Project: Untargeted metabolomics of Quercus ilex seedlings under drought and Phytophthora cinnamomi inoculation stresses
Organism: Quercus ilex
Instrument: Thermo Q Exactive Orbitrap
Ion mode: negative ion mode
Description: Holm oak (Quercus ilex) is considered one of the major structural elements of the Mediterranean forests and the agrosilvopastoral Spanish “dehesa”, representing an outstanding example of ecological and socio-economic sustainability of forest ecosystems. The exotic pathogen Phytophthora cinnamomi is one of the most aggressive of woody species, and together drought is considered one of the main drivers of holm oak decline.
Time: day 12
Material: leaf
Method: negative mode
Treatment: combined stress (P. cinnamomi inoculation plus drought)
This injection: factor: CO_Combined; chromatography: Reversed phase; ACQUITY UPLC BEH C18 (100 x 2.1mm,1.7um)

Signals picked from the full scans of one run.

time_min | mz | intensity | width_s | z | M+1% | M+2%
6.85 | 419.192 | 3.4e6 | 3 | 1 | 20 | 4
6.85 | 577.286 | 1.8e6 | 4 | 1 | 33 | -
6.85 | 487.180 | 7.7e5 | 6 | 1 | 26 | -
6.85 | 621.216 | 6.9e5 | 3 | 1 | 28 | -
6.86 | 553.228 | 5.6e6 | 3 | 1 | 30 | -
6.86 | 641.167 | 1.2e6 | 3 | 1 | 31 | -
6.86 | 667.219 | 1.1e6 | 3 | 1 | 29 | -
6.86 | 241.144 | 9.4e5 | 3 | - | - | -
6.86 | 387.166 | 7.1e5 | 5 | 1 | 23 | -
6.86 | 625.249 | 9.3e5 | 5 | - | - | -
6.86 | 625.151 | 6.7e5 | 4 | 1 | 27 | -
6.87 | 557.163 | 3.6e6 | 3 | 1 | 24 | 7
6.87 | 495.164 | 2.9e6 | 3 | 1 | 22 | -
6.87 | 117.929 | 1.9e6 | 22 | - | - | -
6.87 | 579.207 | 1.8e6 | 3 | 1 | 32 | -
6.87 | 113.556 | 9.3e5 | 2 | - | - | -
6.87 | 78.959 | 2.2e6 | 28 | - | - | -
6.87 | 112.420 | 9.4e5 | 2 | - | - | -
6.87 | 591.138 | 7.4e5 | 3 | 1 | 35 | -
6.88 | 130.944 | 4.9e6 | 2 | - | - | -
6.88 | 495.244 | 1.0e6 | 3 | 1 | 27 | -
6.88 | 609.125 | 6.9e5 | 3 | 1 | 24 | -
6.88 | 281.103 | 1.9e6 | 3 | 1 | 15 | -
6.88 | 585.254 | 1.3e6 | 3 | 1 | 34 | -
6.88 | 113.555 | 9.1e5 | 2 | - | - | -
6.89 | 495.187 | 2.6e6 | 3 | 1 | 28 | -
6.89 | 520.909 | 2.4e6 | 10 | - | - | -
6.89 | 481.208 | 2.3e6 | 3 | 1 | 25 | -
6.89 | 595.200 | 9.9e5 | 4 | 1 | 30 | -
6.89 | 569.354 | 9.0e5 | 3 | 1 | 28 | -
6.89 | 112.982 | 2.7e6 | 9 | - | - | -
6.89 | 405.176 | 1.7e6 | 3 | 1 | 21 | -
6.89 | 445.244 | 1.5e6 | 3 | 1 | 25 | -
6.89 | 529.192 | 8.0e5 | 3 | 1 | 27 | -
6.89 | 159.102 | 6.9e5 | 3 | - | - | -
6.90 | 585.218 | 3.0e6 | 3 | 1 | 31 | -
6.90 | 495.150 | 2.9e6 | 3 | 1 | 27 | -
6.90 | 130.944 | 4.6e6 | 7 | - | - | -
6.90 | 489.103 | 2.4e6 | 3 | 1 | 28 | -
6.91 | 271.061 | 5.4e6 | 3 | 1 | 17 | -
6.91 | 551.213 | 2.0e6 | 3 | 1 | 36 | -
6.91 | 445.169 | 4.0e6 | 3 | 1 | 21 | 3
6.91 | 403.139 | 2.0e6 | 3 | 1 | 22 | -
6.91 | 653.244 | 1.8e6 | 3 | 1 | 34 | -
6.92 | 523.218 | 4.4e6 | 3 | 1 | 30 | 5
6.92 | 637.211 | 1.2e6 | 3 | 1 | 34 | -
6.92 | 440.312 | 9.1e5 | 2 | 1 | 20 | -
6.92 | 509.223 | 8.3e6 | 5 | 1 | 24 | -
6.92 | 577.211 | 1.8e6 | 5 | 1 | 32 | -
6.92 | 429.176 | 1.5e6 | 21 | - | - | -
6.93 | 443.132 | 3.0e6 | 3 | 1 | 24 | -
6.93 | 551.270 | 2.1e6 | 3 | 1 | 26 | -
6.93 | 329.139 | 2.6e6 | 3 | 1 | 22 | -
6.94 | 481.229 | 3.2e6 | 3 | 1 | 24 | 6
6.94 | 619.258 | 7.9e5 | 3 | 1 | 35 | -
6.94 | 549.216 | 1.3e6 | 3 | 1 | 26 | -
6.95 | 557.163 | 2.4e6 | 3 | 1 | 23 | -
6.95 | 495.164 | 2.1e6 | 2 | 1 | 26 | -
6.95 | 459.187 | 1.8e6 | 3 | 1 | 25 | -
6.95 | 489.197 | 9.0e5 | 9 | - | - | -
6.95 | 613.229 | 8.5e5 | 3 | 1 | 37 | -
6.95 | 537.234 | 8.1e5 | 7 | - | - | -
6.95 | 535.202 | 6.7e5 | 4 | 1 | 30 | -
6.95 | 591.138 | 6.6e5 | 2 | 1 | 45 | -
6.96 | 521.259 | 2.6e6 | 3 | 1 | 25 | 7
6.96 | 711.395 | 1.1e6 | 3 | 1 | 52 | -
6.96 | 113.555 | 9.3e5 | 3 | - | - | -
6.96 | 112.420 | 9.0e5 | 3 | - | - | -
6.96 | 333.109 | 7.4e5 | 3 | - | - | -
6.96 | 641.167 | 7.3e5 | 3 | 1 | 34 | -
6.96 | 293.088 | 8.3e5 | 3 | - | - | -
6.96 | 439.291 | 7.6e5 | 3 | - | - | -
6.97 | 491.283 | 5.9e6 | 7 | 1 | 25 | 5
6.97 | 593.129 | 3.2e6 | 4 | 1 | 32 | 9
6.97 | 576.199 | 1.5e6 | 3 | - | - | -
6.97 | 587.233 | 7.5e5 | 4 | 1 | 33 | -
6.97 | 966.660 | 7.3e5 | 4 | 1 | 53 | -
6.97 | 423.296 | 5.2e6 | 8 | 1 | 25 | -
6.97 | 1017.658 | 2.3e6 | 3 | 1 | 58 | 21
6.97 | 479.192 | 1.3e6 | 3 | 1 | 38 | -
6.97 | 1001.641 | 1.3e6 | 3 | 1 | 67 | 17
6.98 | 519.243 | 1.4e6 | 4 | - | - | -
6.98 | 575.196 | 5.5e6 | 3 | - | - | -
6.98 | 939.641 | 3.2e6 | 4 | 1 | 54 | 44
6.98 | 461.202 | 3.0e6 | 3 | 1 | 23 | -
6.98 | 1035.616 | 9.2e5 | 4 | - | - | -
6.98 | 248.947 | 7.1e5 | 25 | - | - | -
6.99 | 635.195 | 6.4e6 | 3 | 1 | 31 | 8
6.99 | 589.189 | 1.8e6 | 3 | 1 | 29 | -
6.99 | 619.179 | 1.7e6 | 3 | 1 | 30 | 9
7.00 | 445.207 | 8.6e5 | 3 | 1 | 25 | -
7.00 | 248.971 | 7.3e5 | 16 | - | - | -
7.00 | 513.197 | 2.2e6 | 3 | 1 | 19 | -
7.00 | 809.302 | 1.7e6 | 3 | 1 | 52 | -
7.00 | 559.200 | 1.3e6 | 3 | 1 | 26 | -
7.00 | 637.341 | 9.0e5 | 3 | 1 | 24 | -
7.00 | 581.260 | 7.5e5 | 3 | 1 | 40 | -
7.00 | 627.190 | 6.8e5 | 3 | 1 | 31 | -
7.01 | 491.213 | 2.9e6 | 3 | 1 | 28 | -
7.01 | 569.353 | 2.1e6 | 3 | 1 | 34 | -
7.01 | 433.207 | 1.2e6 | 4 | 1 | 23 | -
7.01 | 547.239 | 1.0e6 | 3 | 1 | 37 | -
7.01 | 583.218 | 8.4e5 | 3 | 1 | 37 | -
7.01 | 557.180 | 8.4e5 | 3 | 1 | 36 | -
7.01 | 629.223 | 6.8e5 | 3 | 1 | 32 | -
7.01 | 319.077 | 6.7e5 | 3 | - | - | -
7.01 | 511.239 | 1.0e6 | 3 | 1 | 30 | -
7.02 | 251.090 | 1.3e6 | 3 | 1 | 11 | -
7.02 | 249.963 | 5.0e6 | 142 | - | - | -
7.02 | 587.195 | 3.3e6 | 3 | 1 | 25 | -
7.02 | 653.151 | 2.2e6 | 3 | 1 | 36 | 10
7.02 | 571.179 | 9.0e5 | 3 | 1 | 25 | -
7.02 | 473.202 | 8.2e5 | 3 | 1 | 30 | -
7.03 | 569.260 | 8.4e6 | 3 | 1 | 31 | 7
7.03 | 89.024 | 1.5e6 | 10 | - | - | -
7.03 | 113.557 | 6.7e5 | 3 | - | - | -
7.03 | 531.114 | 2.7e6 | 3 | 1 | 30 | -
7.03 | 637.247 | 8.8e5 | 3 | 1 | 37 | -
7.04 | 605.185 | 7.4e6 | 3 | 1 | 30 | 9
7.04 | 559.179 | 2.1e6 | 3 | 1 | 26 | -
7.04 | 527.168 | 1.5e6 | 3 | 1 | 24 | -
7.04 | 589.169 | 1.4e6 | 3 | 1 | 30 | -
7.04 | 617.260 | 1.0e6 | 3 | 1 | 37 | -
7.04 | 475.218 | 8.7e5 | 5 | 1 | 32 | -
7.04 | 490.208 | 7.9e5 | 3 | - | - | -
7.04 | 487.218 | 6.7e5 | 5 | 1 | 28 | -
7.04 | 537.197 | 7.4e6 | 3 | 1 | 31 | 6
7.04 | 335.111 | 1.3e6 | 3 | 1 | 21 | -
7.04 | 289.106 | 1.2e6 | 3 | 1 | 19 | -
7.05 | 481.171 | 7.9e6 | 3 | 1 | 25 | 5
7.05 | 223.134 | 2.7e6 | 3 | 1 | 15 | -
7.05 | 737.133 | 1.5e6 | 3 | 1 | 36 | -
7.05 | 549.158 | 9.9e5 | 3 | 1 | 32 | -
7.05 | 373.150 | 9.5e5 | 3 | 1 | 26 | -
7.05 | 365.100 | 7.8e5 | 3 | 1 | 17 | -
7.06 | 623.140 | 5.8e6 | 3 | 1 | 34 | 9
7.06 | 130.944 | 5.4e6 | 5 | - | - | -
7.06 | 583.166 | 1.6e6 | 3 | 1 | 36 | -
7.06 | 273.077 | 9.3e5 | 3 | - | - | -
7.06 | 445.244 | 6.7e5 | 3 | 1 | 24 | -
7.07 | 497.166 | 1.5e6 | 3 | 1 | 28 | -
7.07 | 519.243 | 1.4e6 | 3 | 1 | 31 | -
7.08 | 112.982 | 2.9e6 | 6 | - | - | -
7.08 | 529.168 | 1.9e6 | 3 | 1 | 22 | -
7.08 | 511.218 | 1.0e6 | 4 | 1 | 24 | -
7.08 | 545.184 | 6.7e6 | 3 | 1 | 23 | 6
7.08 | 431.192 | 2.3e6 | 3 | 1 | 24 | -
7.08 | 485.166 | 1.3e6 | 3 | 1 | 27 | -
7.08 | 467.168 | 1.1e6 | 3 | 1 | 22 | 34
7.09 | 452.167 | 2.0e6 | 3 | 1 | 22 | -
7.09 | 643.166 | 1.2e6 | 3 | 1 | 46 | -
7.09 | 113.555 | 9.8e5 | 5 | - | - | -
7.09 | 593.129 | 3.6e6 | 3 | 1 | 33 | 10
7.09 | 236.096 | 1.2e6 | 3 | - | - | -
7.09 | 243.160 | 1.1e6 | 3 | - | - | -
7.10 | 112.420 | 1.0e6 | 3 | - | - | -
7.10 | 681.273 | 7.1e5 | 3 | 1 | 37 | -
7.10 | 613.286 | 2.4e6 | 3 | 1 | 37 | 9
7.11 | 113.556 | 7.5e5 | 3 | - | - | -
7.11 | 455.213 | 1.1e6 | 3 | 1 | 27 | -
7.11 | 669.260 | 9.7e5 | 3 | 1 | 48 | -
7.11 | 195.066 | 8.4e5 | 3 | - | - | -
7.11 | 581.187 | 6.8e5 | 3 | 1 | 32 | -
7.12 | 299.186 | 1.0e6 | 4 | 1 | 16 | -
7.12 | 567.338 | 6.5e6 | 3 | 1 | 32 | 5
7.12 | 521.331 | 7.7e5 | 3 | 1 | 21 | -
7.12 | 619.260 | 7.4e5 | 5 | 1 | 36 | -
7.13 | 543.207 | 3.2e6 | 3 | 1 | 28 | -
7.13 | 573.218 | 2.8e6 | 3 | 1 | 26 | 5
7.13 | 635.325 | 2.0e6 | 3 | 1 | 33 | 7
7.13 | 611.195 | 1.1e6 | 3 | 1 | 27 | -
7.13 | 112.982 | 2.9e6 | 6 | - | - | -
7.13 | 809.301 | 1.7e6 | 3 | 1 | 52 | 16
7.13 | 461.239 | 1.0e6 | 6 | - | - | -
7.13 | 515.249 | 9.1e5 | 3 | 1 | 33 | -
7.15 | 201.113 | 2.0e6 | 3 | 1 | 12 | -
7.15 | 117.929 | 1.7e6 | 2 | - | - | -
7.15 | 583.237 | 6.5e5 | 3 | 1 | 28 | -
7.15 | 575.195 | 2.0e6 | 5 | 1 | 25 | 7
7.15 | 445.207 | 1.7e6 | 3 | - | - | -
7.15 | 537.218 | 1.3e6 | 3 | 1 | 30 | -
7.16 | 507.207 | 6.0e6 | 5 | 1 | 24 | -
7.16 | 559.200 | 5.3e6 | 4 | 1 | 29 | 6
7.16 | 627.265 | 1.1e6 | 4 | 1 | 35 | -
7.16 | 481.185 | 7.5e5 | 3 | 1 | 20 | 96
7.16 | 89.024 | 1.3e6 | 2 | - | - | -
7.16 | 543.184 | 1.2e6 | 4 | 1 | 34 | -
7.16 | 587.195 | 7.0e5 | 4 | - | - | -
7.17 | 589.249 | 3.7e6 | 6 | 1 | 32 | 6
7.17 | 657.237 | 1.1e6 | 6 | 1 | 36 | -
7.17 | 503.213 | 8.5e5 | 3 | 1 | 20 | -
7.18 | 535.202 | 7.2e6 | 3 | 1 | 27 | -
7.18 | 519.207 | 3.2e6 | 3 | 1 | 25 | -
7.18 | 603.189 | 1.5e6 | 3 | 1 | 31 | -
7.18 | 130.944 | 4.8e6 | 2 | - | - | -
7.18 | 373.150 | 3.6e6 | 3 | 1 | 19 | 3
7.18 | 795.286 | 1.8e6 | 3 | 1 | 44 | 17
7.18 | 113.555 | 1.0e6 | 3 | - | - | -
7.19 | 441.137 | 1.9e6 | 3 | 1 | 19 | -
7.19 | 223.134 | 1.5e6 | 3 | 1 | 14 | -
7.19 | 195.066 | 8.5e5 | 3 | - | - | -
7.19 | 643.165 | 7.5e5 | 3 | - | - | -
7.20 | 384.935 | 8.2e6 | 18 | - | - | -
7.20 | 221.947 | 3.1e6 | 33 | - | - | -
7.20 | 545.223 | 1.7e6 | 3 | 1 | 28 | -
7.20 | 112.420 | 9.8e5 | 2 | - | - | -
7.20 | 525.233 | 9.5e5 | 3 | 1 | 29 | -
7.20 | 575.231 | 6.9e5 | 3 | 1 | 32 | -
7.20 | 495.245 | 6.9e5 | 2 | - | - | -
7.20 | 531.114 | 1.1e6 | 6 | 1 | 32 | -
7.20 | 322.913 | 7.7e5 | 17 | - | - | -
7.20 | 248.909 | 6.7e5 | 20 | - | - | -
7.21 | 499.182 | 2.4e6 | 3 | 1 | 27 | -
7.21 | 611.270 | 1.1e6 | 3 | 1 | 41 | -
7.21 | 589.212 | 1.0e6 | 3 | 1 | 25 | -
7.21 | 629.186 | 4.2e6 | 3 | 1 | 35 | 10
7.21 | 521.223 | 3.6e6 | 3 | 1 | 25 | -
7.21 | 505.229 | 9.3e5 | 3 | 1 | 25 | -
7.21 | 475.218 | 9.1e5 | 3 | 1 | 27 | -
7.22 | 78.959 | 2.2e6 | 6 | - | - | -
7.23 | 130.944 | 5.9e6 | 2 | - | - | -
7.23 | 561.216 | 3.6e6 | 3 | 1 | 25 | -
7.23 | 407.301 | 3.5e6 | 3 | 1 | 25 | 4
7.23 | 117.929 | 2.0e6 | 3 | - | - | -
7.23 | 475.288 | 8.4e5 | 3 | 1 | 26 | -
7.23 | 545.200 | 7.6e5 | 3 | 1 | 31 | -
7.24 | 565.249 | 1.7e6 | 3 | 1 | 37 | -
7.24 | 707.122 | 6.5e5 | 3 | 1 | 38 | -
7.25 | 593.129 | 2.9e6 | 3 | 1 | 35 | 13
7.25 | 521.202 | 1.1e6 | 3 | 1 | 30 | -
7.25 | 266.919 | 6.8e5 | 16 | - | - | -
7.26 | 491.284 | 2.1e6 | 4 | 1 | 23 | -
7.26 | 483.185 | 7.4e5 | 5 | - | - | -
7.26 | 423.296 | 2.3e6 | 3 | 1 | 25 | -
7.26 | 113.555 | 9.1e5 | 3 | - | - | -
7.26 | 112.420 | 8.9e5 | 3 | - | - | -
7.26 | 226.927 | 8.0e5 | 32 | - | - | -
7.27 | 445.244 | 1.6e6 | 3 | 1 | 25 | -
7.27 | 415.197 | 7.3e5 | 3 | 1 | 29 | -
7.27 | 164.957 | 8.0e6 | 32 | - | - | -
7.27 | 130.944 | 6.1e6 | 3 | - | - | -
7.27 | 257.082 | 1.7e6 | 2 | 1 | 15 | -
7.27 | 216.928 | 9.3e5 | 19 | - | - | -
7.28 | 520.909 | 3.4e6 | 17 | - | - | -
7.28 | 232.944 | 2.3e6 | 18 | - | - | -
7.28 | 371.074 | 1.6e6 | 3 | 1 | 21 | -
7.28 | 89.024 | 1.5e6 | 7 | - | - | -
7.28 | 254.926 | 1.5e6 | 18 | - | - | -
7.28 | 452.922 | 8.6e5 | 17 | - | - | -
7.28 | 113.556 | 8.3e5 | 2 | - | - | -
7.28 | 385.938 | 6.7e5 | 18 | - | - | -
7.28 | 243.160 | 1.0e6 | 5 | 1 | 20 | -
7.29 | 373.150 | 4.0e6 | 3 | 1 | 18 | -
7.29 | 623.140 | 1.1e6 | 3 | 1 | 38 | -
7.29 | 489.268 | 3.9e6 | 3 | 1 | 25 | -
7.29 | 421.280 | 2.9e6 | 3 | 1 | 24 | -
7.29 | 375.274 | 7.3e5 | 3 | - | - | -
7.30 | 625.286 | 8.1e6 | 3 | 1 | 39 | 9
7.30 | 663.262 | 1.5e6 | 3 | 1 | 38 | -
7.30 | 441.137 | 1.4e6 | 3 | 1 | 24 | -
7.30 | 512.660 | 7.6e5 | 3 | - | - | -
7.30 | 573.185 | 1.8e6 | 3 | - | - | -
7.30 | 637.165 | 1.1e6 | 3 | 1 | 26 | -
7.30 | 551.269 | 1.0e6 | 3 | 1 | 31 | -
7.30 | 567.337 | 9.6e5 | 5 | 1 | 22 | -
7.30 | 693.276 | 8.2e5 | 3 | 1 | 40 | -
7.30 | 606.124 | 7.5e5 | 4 | 1 | 38 | -
7.31 | 561.127 | 9.9e5 | 3 | 1 | 36 | -
7.31 | 461.202 | 7.9e6 | 3 | 1 | 25 | 5
7.31 | 593.154 | 5.4e6 | 3 | 1 | 37 | 10
7.31 | 969.418 | 5.1e6 | 3 | 1 | 51 | 15
7.31 | 643.182 | 3.9e6 | 4 | 1 | 30 | 9
7.31 | 579.138 | 3.2e6 | 3 | 1 | 38 | 11
7.31 | 524.198 | 3.1e6 | 3 | 1 | 29 | 6
7.31 | 627.166 | 2.3e6 | 5 | 1 | 29 | -
7.31 | 339.093 | 1.9e6 | 3 | 1 | 15 | -
7.31 | 167.108 | 1.8e6 | 3 | 1 | 11 | -
7.31 | 126.804 | 1.3e6 | 3 | - | - | -
7.31 | 293.088 | 1.2e6 | 3 | - | - | -
7.31 | 565.166 | 8.6e5 | 4 | - | - | -
7.31 | 1037.405 | 7.5e5 | 3 | 1 | 66 | -
7.31 | 501.842 | 7.4e5 | 4 | - | - | -
7.31 | 729.311 | 7.3e5 | 3 | 1 | 42 | -
7.32 | 505.208 | 1.3e6 | 3 | 1 | 34 | -
7.32 | 535.219 | 1.0e6 | 5 | 1 | 45 | -
7.33 | 113.024 | 1.1e6 | 6 | - | - | -
7.33 | 333.137 | 7.9e5 | 3 | - | - | -
7.33 | 493.217 | 8.5e5 | 4 | - | - | -
7.34 | 407.301 | 1.9e6 | 3 | 1 | 30 | -
7.34 | 475.288 | 9.3e5 | 3 | 1 | 28 | -
7.35 | 445.207 | 2.4e6 | 6 | 1 | 22 | -
7.35 | 481.185 | 8.4e5 | 5 | - | - | -
7.35 | 577.160 | 7.6e5 | 5 | - | - | -
7.35 | 597.291 | 2.8e6 | 3 | 1 | 34 | -
7.35 | 113.554 | 6.6e5 | 3 | - | - | -
7.36 | 112.982 | 2.9e6 | 3 | - | - | -
7.36 | 543.184 | 1.2e6 | 5 | 1 | 30 | -
7.36 | 89.024 | 1.6e6 | 4 | - | - | -
7.36 | 415.160 | 8.3e5 | 3 | 1 | 25 | -
7.36 | 461.238 | 7.5e5 | 3 | 1 | 24 | -
7.36 | 223.097 | 7.2e5 | 3 | - | - | -
7.36 | 514.171 | 7.0e5 | 3 | 1 | 35 | -
7.37 | 110.976 | 3.6e6 | 7 | - | - | -
7.37 | 599.213 | 1.6e6 | 3 | 1 | 33 | -
7.37 | 489.234 | 7.8e5 | 4 | 1 | 23 | -
7.37 | 197.963 | 6.6e5 | 3 | - | - | -
7.37 | 101.024 | 1.0e6 | 58 | - | - | -
7.37 | 733.307 | 8.8e5 | 5 | 1 | 41 | -
7.37 | 527.249 | 8.4e5 | 4 | 1 | 37 | -
7.38 | 551.213 | 8.8e5 | 3 | 1 | 29 | -
7.38 | 113.989 | 8.1e6 | 4 | - | - | -
7.38 | 112.981 | 3.1e6 | 7 | - | - | -
7.38 | 535.275 | 1.3e6 | 4 | - | - | -
7.38 | 535.201 | 1.1e6 | 6 | 1 | 26 | -
7.39 | 149.045 | 7.1e5 | 4 | - | - | -
7.39 | 613.286 | 6.7e5 | 3 | - | - | -
7.39 | 593.153 | 3.2e6 | 3 | 1 | 33 | 12
7.39 | 577.201 | 2.8e6 | 3 | - | - | -
7.40 | 293.088 | 2.6e6 | 3 | 1 | 13 | -
7.40 | 113.557 | 9.6e5 | 1 | - | - | -
7.40 | 507.239 | 8.5e5 | 2 | - | - | -
7.40 | 461.203 | 5.7e6 | 3 | 1 | 25 | -
7.40 | 545.200 | 3.4e6 | 4 | 1 | 20 | 6
7.40 | 483.200 | 2.7e6 | 3 | 1 | 22 | 36
7.40 | 969.417 | 7.0e5 | 2 | 1 | 41 | -
7.41 | 447.222 | 5.3e6 | 3 | 1 | 22 | 5
7.41 | 579.174 | 2.0e6 | 3 | 1 | 29 | 10
7.41 | 379.270 | 8.9e5 | 5 | 1 | 24 | -
7.41 | 489.268 | 2.1e6 | 3 | 1 | 26 | -
7.41 | 421.280 | 1.7e6 | 3 | 1 | 25 | -
7.41 | 575.270 | 1.3e6 | 3 | 1 | 33 | -
7.41 | 629.204 | 9.3e5 | 3 | 1 | 29 | -
7.41 | 481.171 | 8.3e5 | 3 | - | - | -
7.42 | 112.982 | 3.0e6 | 5 | - | - | -
7.42 | 647.328 | 1.9e6 | 2 | 1 | 41 | -
7.42 | 291.121 | 1.4e6 | 3 | 1 | 16 | -
7.42 | 255.160 | 7.5e5 | 3 | - | - | -
7.43 | 373.150 | 4.6e6 | 3 | 1 | 19 | -
7.43 | 441.137 | 2.1e6 | 3 | 1 | 16 | -
7.43 | 617.317 | 1.5e6 | 4 | 1 | 40 | -
7.43 | 633.348 | 1.4e6 | 2 | 1 | 31 | -
7.43 | 551.249 | 2.1e6 | 3 | 1 | 29 | -
7.43 | 581.260 | 1.3e6 | 3 | 1 | 29 | -
7.43 | 685.379 | 9.7e5 | 3 | 1 | 33 | -
7.43 | 665.278 | 7.4e5 | 3 | 1 | 38 | -
7.43 | 389.080 | 7.2e5 | 3 | - | - | -
7.44 | 130.944 | 7.0e6 | 11 | - | - | -
7.44 | 445.244 | 2.1e6 | 3 | 1 | 28 | -
7.44 | 473.273 | 2.1e6 | 3 | 1 | 23 | -
7.44 | 513.231 | 7.7e5 | 3 | 1 | 30 | 28
7.44 | 405.285 | 4.8e6 | 3 | 1 | 22 | -
7.44 | 321.093 | 4.5e6 | 3 | 1 | 14 | -
7.44 | 597.291 | 2.0e6 | 3 | 1 | 38 | -
7.44 | 509.239 | 1.1e6 | 3 | 1 | 30 | -
7.44 | 305.077 | 1.0e6 | 3 | - | - | -
7.44 | 283.095 | 8.6e5 | 3 | - | - | -
7.44 | 315.076 | 7.3e5 | 3 | - | - | -
7.44 | 657.182 | 7.2e5 | 3 | 1 | 30 | -
7.45 | 565.249 | 2.2e6 | 3 | 1 | 28 | 42
7.45 | 537.234 | 9.8e5 | 5 | 1 | 34 | -
7.45 | 112.419 | 8.3e5 | 3 | - | - | -
7.46 | 655.333 | 3.2e6 | 3 | 1 | 34 | -
7.46 | 89.024 | 1.5e6 | 14 | - | - | -
7.46 | 479.155 | 4.0e6 | 3 | 1 | 28 | -
7.47 | 112.982 | 3.0e6 | 8 | - | - | -
7.47 | 593.129 | 8.8e5 | 3 | 1 | 36 | -
7.47 | 373.259 | 1.1e6 | 5 | 1 | 21 | -
7.48 | 228.160 | 8.4e5 | 3 | - | - | -
7.49 | 112.982 | 3.1e6 | 8 | - | - | -
7.49 | 117.929 | 2.0e6 | 6 | - | - | -
7.49 | 379.270 | 1.0e6 | 3 | 1 | 22 | -
7.49 | 473.202 | 6.7e5 | 3 | 1 | 25 | -
7.50 | 130.944 | 6.6e6 | 5 | - | - | -
7.50 | 113.555 | 1.1e6 | 3 | - | - | -
7.51 | 112.420 | 1.0e6 | 2 | - | - | -
7.51 | 573.195 | 8.6e5 | 3 | 1 | 23 | -
7.51 | 267.123 | 2.8e6 | 3 | - | - | -
7.51 | 511.194 | 6.7e5 | 3 | 1 | 27 | 32
7.51 | 539.249 | 6.6e5 | 6 | 1 | 39 | -
7.52 | 577.286 | 3.0e6 | 5 | 1 | 28 | 7
7.52 | 589.211 | 3.0e6 | 3 | 1 | 25 | 6
7.52 | 547.239 | 1.7e6 | 3 | 1 | 24 | -
7.53 | 749.133 | 1.4e6 | 3 | 1 | 38 | -
7.53 | 611.306 | 1.2e6 | 3 | 1 | 33 | 11
7.53 | 635.140 | 8.4e6 | 3 | 1 | 36 | 9
7.53 | 405.285 | 3.0e6 | 3 | 1 | 20 | -
7.53 | 795.286 | 1.4e6 | 3 | 1 | 44 | 15
7.53 | 145.931 | 7.1e5 | 107 | - | - | -
7.54 | 483.223 | 9.5e5 | 3 | 1 | 26 | -
7.55 | 613.192 | 3.7e6 | 3 | 1 | 33 | 9
7.55 | 225.113 | 1.7e6 | 3 | 1 | 13 | -
7.56 | 315.181 | 1.1e6 | 3 | 1 | 15 | -
7.56 | 599.234 | 5.8e6 | 3 | 1 | 32 | 9
7.56 | 117.929 | 1.9e6 | 2 | - | - | -
7.56 | 667.221 | 1.2e6 | 3 | 1 | 38 | -
7.56 | 545.200 | 7.0e5 | 4 | 1 | 27 | -
7.57 | 561.216 | 3.0e6 | 3 | 1 | 28 | -
7.57 | 447.222 | 1.2e6 | 4 | 1 | 23 | -
7.57 | 445.244 | 1.2e6 | 4 | 1 | 24 | -
7.58 | 112.982 | 2.8e6 | 7 | - | - | -
